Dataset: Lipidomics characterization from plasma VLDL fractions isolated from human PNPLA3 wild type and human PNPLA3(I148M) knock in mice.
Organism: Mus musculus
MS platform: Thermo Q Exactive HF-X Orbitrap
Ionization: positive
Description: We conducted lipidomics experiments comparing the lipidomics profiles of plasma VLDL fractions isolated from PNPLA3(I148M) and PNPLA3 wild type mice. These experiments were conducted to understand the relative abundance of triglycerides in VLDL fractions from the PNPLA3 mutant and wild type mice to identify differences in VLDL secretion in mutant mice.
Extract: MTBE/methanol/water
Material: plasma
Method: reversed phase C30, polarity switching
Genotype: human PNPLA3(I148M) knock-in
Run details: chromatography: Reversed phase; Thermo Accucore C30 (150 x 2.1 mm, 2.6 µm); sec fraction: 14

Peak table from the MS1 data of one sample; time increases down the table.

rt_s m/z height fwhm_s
744 219.0857 1.0e5 16
745 760.6718 4.0e5 9
745 725.6888 3.4e5 5
745 755.6774 3.2e5 29
745 684.6123 2.7e5 34
745 741.5542 2.4e5 4
745 749.7246 1.9e5 8
745 785.6884 1.6e5 5
745 366.1394 1.5e5 67
745 725.7247 1.5e5 7
745 542.4266 1.3e5 114
746 705.5903 3.9e5 35
746 786.5252 2.5e5 8
746 786.6835 2.5e5 8
746 268.1397 1.9e5 413
746 275.2775 1.8e5 26
746 875.7555 1.8e5 6
746 255.1449 1.5e5 26
746 204.1239 1.1e5 18
747 563.5337 1.0e5 32
748 327.2020 1.2e5 11
749 225.1606 1.4e5 11
749 313.1167 1.2e5 23
749 256.1907 1.1e5 45
749 235.1185 1.0e5 12
750 739.5963 3.9e5 10
750 453.3980 1.4e5 49
750 216.1456 1.3e5 42
750 202.1437 1.2e5 65
750 227.1005 1.2e5 22
750 251.2230 1.3e5 43
750 258.1561 1.1e5 35
750 214.1186 1.0e5 8
752 294.9388 1.4e5 42
752 222.1349 1.2e5 7
752 747.5664 1.1e5 21
752 339.0515 1.0e5 6
753 245.1720 1.7e5 49
753 385.2925 1.5e5 40
753 764.5217 1.4e5 4
753 307.1879 9.6e4 7
755 344.0471 1.1e5 22
756 246.1204 9.5e4 13
757 497.4244 1.5e5 55
757 263.1866 1.2e5 20
758 307.2489 1.1e5 46
758 291.2536 1.0e5 15
758 341.2300 9.8e4 8
759 235.1915 1.3e5 24
759 476.3066 9.8e4 15
759 365.1923 9.6e4 11
759 221.1012 9.3e4 18
760 804.5528 1.5e5 5
760 506.5130 9.7e4 10
761 255.1061 3.6e5 42
761 249.1461 9.9e4 17
763 373.1829 1.2e5 8
763 222.1348 1.1e5 12
763 429.3189 9.8e4 10
764 257.1721 1.5e5 55
764 277.2020 9.6e4 8
765 776.5735 1.2e5 17
765 321.2037 1.1e5 20
765 302.2336 1.0e5 11
766 329.0291 1.3e5 30
766 215.1755 1.1e5 39
766 208.1332 1.1e5 43
767 276.1067 2.1e5 64
767 550.5393 1.1e5 12
767 457.2772 1.7e5 42
767 381.3403 1.3e5 21
767 356.2851 1.2e5 24
767 339.2139 1.1e5 39
767 211.1440 1.1e5 11
768 335.2553 1.0e5 19
769 651.5671 2.1e5 27
769 231.1201 1.4e5 41
769 339.0514 1.2e5 20
769 265.1773 1.1e5 26
770 405.1255 1.2e5 26
770 240.1706 1.2e5 17
770 327.2016 1.1e5 18
770 331.2089 1.1e5 13
770 679.6347 9.4e4 10
772 251.1253 1.2e5 27
772 220.9346 1.1e5 27
773 780.5518 2.3e5 11
773 226.9515 2.3e5 59
773 335.2191 1.1e5 25
775 211.0927 1.6e5 51
775 279.1574 1.2e5 37
775 365.1924 1.1e5 9
775 356.9093 1.3e5 40
775 233.1536 1.3e5 47
775 293.2087 1.2e5 37
775 293.1968 1.1e5 14
775 424.8968 1.0e5 18
776 323.1455 1.4e5 58
776 238.1660 1.1e5 15
778 227.1004 1.0e5 5
779 733.5071 2.3e5 17
779 699.6402 2.2e5 16
779 750.5248 1.4e5 7
779 287.1466 1.3e5 46
779 224.7835 1.3e5 18
779 343.0449 1.2e5 18
779 567.4919 1.2e5 14
779 214.0499 1.2e5 37
779 321.2397 1.1e5 30
779 277.2018 1.1e5 6
779 307.1877 9.5e4 11
780 792.5429 2.7e5 18
780 708.4940 2.3e5 16
780 309.2034 1.5e5 47
780 378.3209 1.1e5 6
781 722.5289 2.9e5 16
781 290.2337 1.7e5 55
781 607.3913 1.2e5 12
781 356.2853 1.2e5 10
781 476.3067 9.8e4 25
781 335.2554 9.6e4 8
781 242.1611 9.4e4 15
782 776.5464 3.7e5 14
782 708.5115 3.1e5 17
782 701.4102 2.6e5 18
782 778.5551 1.7e5 14
782 323.2190 1.6e5 13
782 369.2976 1.5e5 46
782 766.5406 1.5e5 12
782 271.1764 1.1e5 11
782 344.0470 1.1e5 6
782 321.2037 9.6e4 7
782 819.5540 2.6e5 22
782 721.5077 2.6e5 29
782 268.1762 1.9e5 210
782 722.5009 1.5e5 14
782 700.6399 1.4e5 21
782 734.5107 1.1e5 14
782 405.1255 1.0e5 9
783 833.5705 3.6e5 19
783 793.5446 1.9e5 17
783 765.5389 1.4e5 16
785 653.5699 1.6e5 7
785 280.0967 1.1e5 7
787 201.1234 1.1e5 6
788 255.2178 1.6e5 42
788 227.1002 1.3e5 5
789 235.1551 1.9e5 145
789 338.2173 1.5e5 9
789 265.0034 1.4e5 43
789 295.2128 1.2e5 45
789 310.2351 2.0e5 13
789 252.1447 1.5e5 55
789 229.1046 1.3e5 51
789 533.5409 1.2e5 17
789 343.2240 1.0e5 5
789 353.1930 1.0e5 6
790 203.1503 1.7e5 14
790 248.1241 1.7e5 49
790 577.5672 1.4e5 39
791 477.4782 2.7e5 214
791 232.1545 2.1e5 17
791 689.6431 1.7e5 5
791 685.5906 1.3e5 9
791 421.3517 1.2e5 23
791 335.2188 1.2e5 14
792 760.6693 3.4e5 18
792 743.6771 2.9e5 19
792 744.6746 2.9e5 5
792 814.7162 2.5e5 19
792 740.5793 2.5e5 3
792 455.3774 1.5e5 119
793 753.7863 3.2e5 9
793 396.2839 2.7e5 9
793 224.7854 2.5e5 13
793 770.6904 2.4e5 19
793 416.7972 1.4e5 11
794 791.5691 3.9e5 8
794 797.6499 3.5e5 4
794 859.7606 2.6e5 12
794 665.5982 2.4e5 10
794 761.6897 2.1e5 10
794 241.1294 2.0e5 10
794 745.6922 1.8e5 14
794 214.1802 1.4e5 50
794 265.0908 1.4e5 15
794 390.2976 1.2e5 14
794 275.2771 1.2e5 24
794 349.2342 1.2e5 8
795 725.6889 2.6e5 15
795 454.3134 2.5e5 8
795 645.4984 1.5e5 48
795 227.2118 1.3e5 11
796 1152.4009 3.7e5 4
796 911.5719 3.1e5 9
796 786.6835 3.0e5 13
796 466.4046 2.8e5 45
796 341.1931 2.5e5 34
796 1021.8513 1.9e5 10
796 327.1776 1.7e5 9
796 225.1608 1.6e5 9
796 205.0747 1.4e5 11
796 223.0698 2.7e5 14
796 875.7567 2.3e5 11
796 747.5639 1.9e5 22
796 281.1722 1.8e5 300
796 420.3314 1.8e5 4
796 282.1175 1.7e5 9
796 409.2548 1.6e5 5
796 301.4883 1.5e5 10
797 739.5732 4.0e5 18
797 759.6725 3.6e5 15
797 266.1474 2.0e5 13
797 381.1492 1.7e5 14
797 785.6860 1.7e5 6
797 339.0514 1.4e5 30
797 210.0985 1.3e5 16
798 323.1825 1.9e5 81
798 268.1021 1.5e5 76
799 735.6381 2.3e5 12
799 279.1572 1.7e5 7
799 228.1456 1.4e5 88
799 808.5871 1.4e5 7
799 337.1603 1.3e5 31
800 353.1932 1.2e5 31
801 203.1503 1.4e5 70
801 217.1198 1.2e5 11
801 810.5982 1.1e5 8
801 430.3640 1.0e5 12
802 309.1304 1.5e5 12
802 227.1004 1.4e5 72
802 356.2851 1.2e5 5
802 245.1356 9.7e4 5
803 214.1801 1.3e5 14
803 344.0471 1.2e5 36
803 222.1712 1.1e5 10
803 295.1510 1.0e5 10
803 319.2240 9.5e4 10
804 281.1597 1.1e5 12
804 253.1771 1.1e5 8
804 245.1608 9.6e4 7
804 713.6556 2.8e5 12
804 744.6729 1.8e5 52
804 717.6144 1.3e5 51
804 271.1877 1.2e5 7
804 476.3065 1.2e5 23
804 354.2852 1.0e5 7
804 551.2405 9.7e4 6
805 682.5411 1.8e5 6
805 689.6435 1.6e5 31
805 536.6135 1.3e5 7
805 335.2191 1.3e5 20
805 496.3844 1.2e5 7
805 343.0449 9.9e4 39
805 221.1011 9.6e4 10
805 294.2277 9.4e4 10
806 732.5473 1.7e5 197
806 338.2174 1.5e5 17
806 201.1234 1.1e5 14
806 242.1610 1.0e5 9
806 240.1705 9.4e4 6
807 309.1671 1.3e5 71
807 208.1331 1.0e5 7
809 212.1757 9.4e4 12
810 279.1575 1.2e5 8
811 392.2875 1.1e5 20
811 393.3337 1.1e5 33
811 327.2017 9.9e4 5
812 659.6043 1.6e5 150
812 497.4245 1.6e5 65
813 668.6180 2.2e5 18
813 267.1568 1.5e5 279
813 665.5998 1.3e5 14
813 263.1866 1.3e5 28
813 570.5474 1.2e5 4
813 240.1899 1.1e5 19
813 733.5486 2.4e5 9
813 216.1457 1.4e5 68
813 494.4763 1.3e5 29
813 271.1879 1.2e5 19
813 335.2553 1.2e5 5
813 568.5668 1.1e5 4
813 814.7155 1.1e5 12
813 238.1659 9.9e4 11
815 710.5609 2.4e5 6
815 311.1826 2.1e5 518
815 653.5693 1.2e5 4
815 240.1705 1.2e5 7
815 629.5033 1.1e5 33
815 321.2396 1.1e5 12
815 496.3846 9.9e4 13
815 767.6290 9.7e4 6
817 255.1450 1.4e5 55
817 409.3718 1.1e5 20
819 381.3406 1.2e5 13
820 321.2642 9.6e4 11
821 781.6388 1.7e5 15
821 414.2697 1.2e5 10
821 682.4868 1.1e5 21
821 506.5128 9.4e4 4
821 405.1256 1.3e5 20
821 341.2297 9.3e4 10
823 287.1466 1.3e5 70
824 780.6354 2.9e5 16
824 790.5893 1.7e5 128
824 256.1907 1.2e5 22
824 228.1168 1.2e5 45
824 281.1599 1.1e5 16
824 235.1915 1.1e5 36
824 266.1385 9.6e4 12
825 214.1802 1.2e5 53
825 215.1755 1.1e5 65
825 208.1333 1.1e5 8
825 321.2397 9.6e4 8
825 343.2456 9.5e4 8
826 536.6133 4.2e5 7
826 704.5222 1.4e5 11
826 313.1619 1.3e5 67
826 240.1705 1.2e5 48
826 295.2128 1.0e5 19
826 335.2192 1.0e5 16
826 747.5234 9.7e4 8
827 226.0991 1.2e5 70
827 282.1175 9.6e4 13
828 772.5859 1.6e5 11
828 240.1900 1.0e5 4
828 535.5024 1.4e5 33
828 293.1971 1.1e5 21
828 239.0801 1.0e5 53
828 271.1765 9.9e4 30
828 740.5793 9.5e4 4
830 563.5338 1.1e5 30
831 666.5856 2.3e5 18
831 245.1719 1.8e5 74
831 311.2557 1.5e5 94
831 270.1559 1.2e5 51
831 329.0292 9.8e4 8
832 246.1204 1.0e5 19
833 730.6855 3.5e5 14
833 353.2296 1.1e5 45
834 801.7205 1.9e5 19
835 241.0956 1.1e5 43
836 693.6873 3.8e5 15
836 251.1253 1.2e5 71
836 378.3210 1.2e5 21
836 321.2642 9.5e4 17
836 747.5665 1.0e5 21
836 353.1933 9.9e4 7
836 208.1333 9.8e4 16
837 716.6709 2.0e5 14
837 258.1561 1.5e5 145
837 328.2846 9.7e4 21
837 381.3404 9.6e4 19
838 275.2775 9.6e4 53
839 694.6908 1.9e5 16
839 229.1046 1.2e5 47
839 227.2117 1.1e5 12
839 294.2278 9.7e4 16
840 287.1826 9.7e4 14
840 786.6855 9.3e4 7
842 238.1661 9.6e4 18
843 518.5146 1.4e5 25
843 604.5513 1.4e5 13
844 601.4721 1.3e5 69
844 240.1899 1.3e5 26
844 432.2383 1.0e5 13
844 747.5239 9.5e4 8
844 240.1530 1.3e5 55
844 311.1446 1.1e5 11
844 365.1926 9.5e4 8
845 734.5704 4.0e5 11
845 691.5992 1.4e5 15
845 282.1174 1.0e5 14
846 429.3188 1.2e5 40
847 595.5234 1.2e5 21
847 629.5035 1.1e5 12
847 546.2856 1.0e5 46
847 212.1757 9.4e4 12
847 726.6113 9.3e4 11
848 221.1012 1.2e5 24
848 256.0869 1.1e5 26
848 726.4628 1.1e5 11
848 494.4764 1.0e5 20
848 349.2344 1.0e5 9
848 302.2336 9.5e4 18
849 356.9093 1.5e5 211
849 265.0907 1.1e5 62
849 249.1462 1.0e5 34
849 340.3322 9.9e4 24
849 339.0515 9.8e4 12
850 551.2410 1.1e5 29
850 335.2554 9.9e4 11
850 321.2037 9.8e4 30
851 576.5566 1.2e5 27
851 378.3211 1.1e5 29
852 287.1825 9.7e4 14
853 424.8968 1.0e5 16
855 302.3051 1.1e5 13
856 208.1332 9.7e4 20
858 634.5409 2.5e5 7
